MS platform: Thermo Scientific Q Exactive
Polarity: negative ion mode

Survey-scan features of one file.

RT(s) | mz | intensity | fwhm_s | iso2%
1007 | 688.944 | 5.1e5 | 20 | -
1007 | 225.994 | 4.6e5 | 19 | -
1007 | 772.926 | 2.1e5 | 2 | -
1007 | 725.953 | 1.8e5 | 2 | -
1007 | 803.959 | 1.7e5 | 4 | -
1007 | 125.993 | 1.7e5 | 5 | -
1007 | 135.045 | 1.6e5 | 2 | -
1007 | 500.977 | 8.7e5 | 31 | -
1007 | 544.940 | 3.8e5 | 12 | -
1007 | 587.474 | 3.2e5 | 2 | -
1007 | 737.930 | 2.1e5 | 2 | -
1007 | 920.957 | 1.9e5 | 5 | -
1007 | 422.992 | 1.7e5 | 2 | -
1007 | 552.928 | 1.7e5 | 3 | -
1007 | 696.931 | 4.7e5 | 10 | -
1007 | 248.996 | 2.5e5 | 5 | -
1007 | 262.877 | 1.9e5 | 25 | -
1008 | 101.061 | 3.9e5 | 22 | -
1008 | 534.983 | 2.9e5 | 2 | -
1008 | 328.000 | 2.0e5 | 5 | -
1008 | 557.953 | 2.7e5 | 6 | -
1008 | 203.033 | 1.9e5 | 6 | -
1008 | 735.005 | 1.7e5 | 2 | -
1008 | 706.982 | 1.6e5 | 3 | -
1009 | 82.003 | 6.5e5 | 8 | -
1009 | 412.991 | 3.6e5 | 6 | -
1009 | 181.089 | 1.7e5 | 4 | -
1009 | 486.982 | 5.2e5 | 15 | -
1009 | 224.015 | 4.9e5 | 17 | -
1009 | 463.969 | 3.9e5 | 6 | -
1009 | 561.975 | 3.5e5 | 2 | -
1009 | 340.989 | 2.3e5 | 7 | -
1009 | 97.026 | 2.2e5 | 2 | -
1009 | 565.940 | 2.0e5 | 4 | -
1009 | 262.875 | 1.9e5 | 46 | -
1009 | 712.962 | 5.0e5 | 14 | -
1009 | 443.996 | 4.3e5 | 12 | -
1009 | 778.933 | 3.9e5 | 14 | -
1009 | 614.958 | 3.7e5 | 2 | -
1009 | 638.947 | 2.9e5 | 10 | -
1009 | 626.943 | 2.0e5 | 2 | -
1009 | 424.982 | 1.9e5 | 7 | -
1010 | 568.985 | 8.9e5 | 28 | -
1010 | 594.961 | 7.7e5 | 9 | -
1010 | 587.474 | 4.9e5 | 3 | -
1010 | 591.970 | 4.4e5 | 8 | -
1010 | 652.963 | 2.6e5 | 2 | -
1010 | 721.958 | 3.1e5 | 5 | -
1010 | 677.955 | 2.4e5 | 7 | -
1010 | 603.973 | 2.2e5 | 6 | -
1010 | 570.961 | 2.1e5 | 3 | -
1011 | 788.486 | 2.3e5 | 2 | -
1011 | 655.959 | 2.1e5 | 4 | -
1011 | 673.027 | 1.3e5 | 5 | -
1011 | 106.041 | 8.2e5 | 3 | -
1011 | 83.025 | 6.9e5 | 2 | -
1011 | 387.269 | 4.0e5 | 4 | -
1011 | 430.983 | 3.4e5 | 2 | -
1011 | 365.964 | 2.7e5 | 3 | -
1011 | 713.969 | 2.5e5 | 2 | -
1011 | 659.001 | 1.9e5 | 5 | -
1011 | 688.972 | 1.4e5 | 5 | -
1011 | 583.971 | 2.8e5 | 1 | -
1011 | 602.948 | 2.7e5 | 7 | -
1011 | 771.946 | 2.3e5 | 2 | -
1011 | 647.943 | 2.2e5 | 3 | -
1011 | 535.481 | 1.2e5 | 2 | -
1012 | 833.483 | 2.8e5 | 1 | -
1012 | 684.951 | 2.6e5 | 3 | -
1012 | 795.973 | 2.1e5 | 4 | -
1012 | 524.967 | 3.4e5 | 4 | -
1012 | 542.968 | 2.6e5 | 7 | -
1012 | 141.056 | 2.5e5 | 2 | -
1012 | 346.010 | 2.0e5 | 4 | -
1012 | 576.972 | 6.7e5 | 27 | -
1012 | 650.987 | 5.7e5 | 18 | -
1012 | 387.275 | 4.1e5 | 6 | -
1012 | 803.960 | 3.6e5 | 2 | -
1012 | 838.956 | 3.0e5 | 2 | -
1012 | 759.466 | 2.9e5 | 2 | -
1012 | 198.975 | 2.4e5 | 10 | -
1012 | 729.974 | 2.0e5 | 4 | -
1012 | 504.971 | 8.6e5 | 9 | -
1012 | 265.017 | 5.9e5 | 19 | -
1012 | 756.951 | 4.3e5 | 12 | -
1012 | 390.000 | 4.1e5 | 13 | -
1012 | 677.464 | 3.4e5 | 5 | -
1012 | 730.934 | 3.1e5 | 2 | -
1012 | 129.092 | 2.2e5 | 4 | -
1012 | 792.481 | 1.4e5 | 4 | -
1012 | 604.514 | 1.3e5 | 3 | -
1013 | 751.480 | 4.0e5 | 1 | -
1013 | 718.961 | 2.6e5 | 4 | -
1013 | 144.024 | 4.8e5 | 12 | -
1013 | 307.997 | 3.3e5 | 4 | -
1013 | 766.954 | 2.9e5 | 2 | -
1013 | 569.988 | 2.2e5 | 4 | -
1013 | 720.949 | 2.7e5 | 2 | -
1013 | 628.967 | 2.2e5 | 5 | -
1014 | 106.041 | 6.8e5 | 2 | -
